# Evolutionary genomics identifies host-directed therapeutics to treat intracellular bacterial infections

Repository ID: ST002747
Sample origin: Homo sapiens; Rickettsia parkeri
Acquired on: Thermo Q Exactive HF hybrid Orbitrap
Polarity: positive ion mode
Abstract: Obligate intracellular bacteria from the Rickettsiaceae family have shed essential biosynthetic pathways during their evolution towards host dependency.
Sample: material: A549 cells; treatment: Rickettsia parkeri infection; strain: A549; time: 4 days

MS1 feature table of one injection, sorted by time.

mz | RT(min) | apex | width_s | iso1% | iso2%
365.2616 | 4.57 | 1.6e6 | 7 | - | -
1561.1028 | 4.57 | 1.4e6 | 3 | - | -
1490.0398 | 4.58 | 6.7e6 | 3 | 90 | 58
722.5898 | 4.58 | 2.6e6 | 3 | - | -
831.6577 | 4.58 | 2.4e6 | 8 | 58 | -
789.5945 | 4.58 | 2.2e6 | 5 | - | -
736.0853 | 4.58 | 1.6e6 | 6 | - | -
729.4371 | 4.58 | 1.6e6 | 4 | - | -
736.1190 | 4.58 | 1.5e6 | 3 | - | -
725.0535 | 4.58 | 1.4e6 | 6 | - | -
730.9023 | 4.59 | 6.3e6 | 4 | 39 | -
731.6602 | 4.59 | 5.7e6 | 6 | 52 | -
1472.0667 | 4.59 | 2.2e6 | 6 | 76 | -
1541.0632 | 4.59 | 1.7e6 | 5 | - | -
1482.0484 | 4.59 | 1.3e6 | 2 | - | -
811.5301 | 4.59 | 5.3e6 | 6 | - | -
729.4013 | 4.59 | 5.0e6 | 5 | - | -
662.5107 | 4.59 | 3.4e6 | 4 | - | -
817.6430 | 4.59 | 2.9e6 | 10 | - | -
1477.0463 | 4.59 | 2.9e6 | 3 | 94 | -
748.5142 | 4.59 | 1.9e6 | 6 | - | -
747.5158 | 4.59 | 1.6e6 | 6 | - | -
774.5687 | 4.59 | 1.4e6 | 17 | - | -
788.5525 | 4.59 | 9.8e5 | 4 | - | -
764.5427 | 4.60 | 8.7e6 | 5 | 48 | -
730.1930 | 4.60 | 4.7e6 | 4 | 48 | -
731.6421 | 4.60 | 3.1e6 | 9 | - | -
824.5435 | 4.60 | 1.1e6 | 3 | - | -
698.5565 | 4.61 | 1.6e6 | 3 | - | -
1442.0235 | 4.61 | 1.4e6 | 4 | - | -
712.4906 | 4.62 | 5.8e6 | 8 | 56 | -
890.5751 | 4.62 | 5.3e6 | 5 | 46 | -
1340.8966 | 4.62 | 3.5e6 | 3 | 172 | -
531.4079 | 4.62 | 2.5e6 | 3 | - | -
739.3742 | 4.62 | 2.0e6 | 4 | - | -
663.5129 | 4.62 | 1.7e6 | 4 | - | -
613.5194 | 4.62 | 1.5e6 | 9 | - | -
792.5542 | 4.62 | 1.8e6 | 3 | - | -
1422.0522 | 4.63 | 6.2e6 | 4 | 87 | -
636.4962 | 4.63 | 2.1e6 | 3 | - | -
835.5860 | 4.63 | 1.2e6 | 2 | - | -
1517.0615 | 4.64 | 2.6e6 | 6 | - | -
736.5842 | 4.65 | 8.1e6 | 4 | 49 | -
867.5926 | 4.65 | 2.3e6 | 7 | - | -
886.5526 | 4.65 | 1.5e6 | 3 | - | -
784.5796 | 4.65 | 1.3e6 | 3 | - | -
818.6457 | 4.65 | 1.2e6 | 5 | - | -
715.5756 | 4.65 | 4.0e6 | 5 | 63 | -
1479.0597 | 4.65 | 3.3e6 | 4 | - | -
842.5904 | 4.65 | 3.1e6 | 6 | 60 | -
662.4752 | 4.66 | 7.1e6 | 9 | - | -
1418.0209 | 4.66 | 4.4e6 | 4 | 100 | 64
1444.0451 | 4.66 | 2.1e6 | 3 | - | -
810.5997 | 4.66 | 1.7e6 | 5 | - | -
1536.0991 | 4.67 | 8.3e6 | 6 | 98 | -
866.5894 | 4.67 | 5.2e6 | 5 | - | -
719.5707 | 4.67 | 5.1e6 | 3 | 49 | -
1394.0586 | 4.67 | 3.2e6 | 4 | 68 | 44
835.5324 | 4.67 | 2.6e6 | 4 | - | -
1516.0558 | 4.67 | 2.5e6 | 3 | - | -
750.5360 | 4.67 | 2.1e6 | 5 | - | -
1555.0856 | 4.67 | 1.7e6 | 5 | - | -
742.0309 | 4.67 | 1.4e6 | 4 | - | -
730.8928 | 4.67 | 4.1e6 | 5 | - | -
705.5811 | 4.67 | 3.3e6 | 4 | - | -
1592.0822 | 4.67 | 1.8e6 | 10 | - | -
1480.0645 | 4.67 | 1.8e6 | 4 | 73 | -
766.5600 | 4.68 | 9.1e6 | 5 | 51 | -
853.5633 | 4.68 | 4.0e6 | 4 | 34 | -
1566.0676 | 4.68 | 2.4e6 | 2 | - | -
1499.0888 | 4.68 | 1.7e6 | 7 | - | -
731.9056 | 4.68 | 1.7e6 | 3 | - | -
676.5265 | 4.68 | 1.2e6 | 4 | - | -
1468.0369 | 4.69 | 5.8e6 | 3 | 102 | 49
749.5325 | 4.69 | 4.1e6 | 4 | - | -
818.5702 | 4.69 | 3.0e6 | 5 | 55 | -
313.2733 | 4.69 | 2.3e6 | 5 | - | -
836.5417 | 4.69 | 1.9e6 | 12 | - | -
1518.0621 | 4.70 | 1.7e6 | 6 | - | -
762.6006 | 4.70 | 1.2e6 | 3 | - | -
1506.0801 | 4.70 | 2.6e6 | 7 | - | -
790.5728 | 4.71 | 5.5e6 | 6 | 63 | -
928.5908 | 4.71 | 5.4e6 | 6 | - | -
1494.0618 | 4.71 | 2.9e6 | 8 | 96 | 58
1490.1014 | 4.71 | 1.5e6 | 9 | - | -
845.5540 | 4.71 | 1.2e6 | 3 | - | -
720.4967 | 4.72 | 1.8e6 | 2 | - | -
756.1598 | 4.72 | 1.4e6 | 3 | 148 | -
778.5355 | 4.72 | 4.8e6 | 8 | 70 | -
1562.1165 | 4.72 | 4.6e6 | 5 | 94 | -
814.6072 | 4.72 | 2.9e6 | 8 | - | -
756.9267 | 4.72 | 2.1e6 | 4 | 45 | -
748.5122 | 4.74 | 5.7e6 | 4 | - | -
1444.0421 | 4.74 | 2.5e6 | 4 | 107 | -
702.5424 | 4.74 | 2.4e6 | 13 | - | -
712.5269 | 4.74 | 2.1e6 | 6 | - | -
547.4721 | 4.74 | 1.8e6 | 9 | - | -
392.2274 | 4.74 | 1.6e6 | 15 | - | -
881.5832 | 4.74 | 1.2e6 | 2 | - | -
748.5478 | 4.74 | 1.1e6 | 3 | - | -
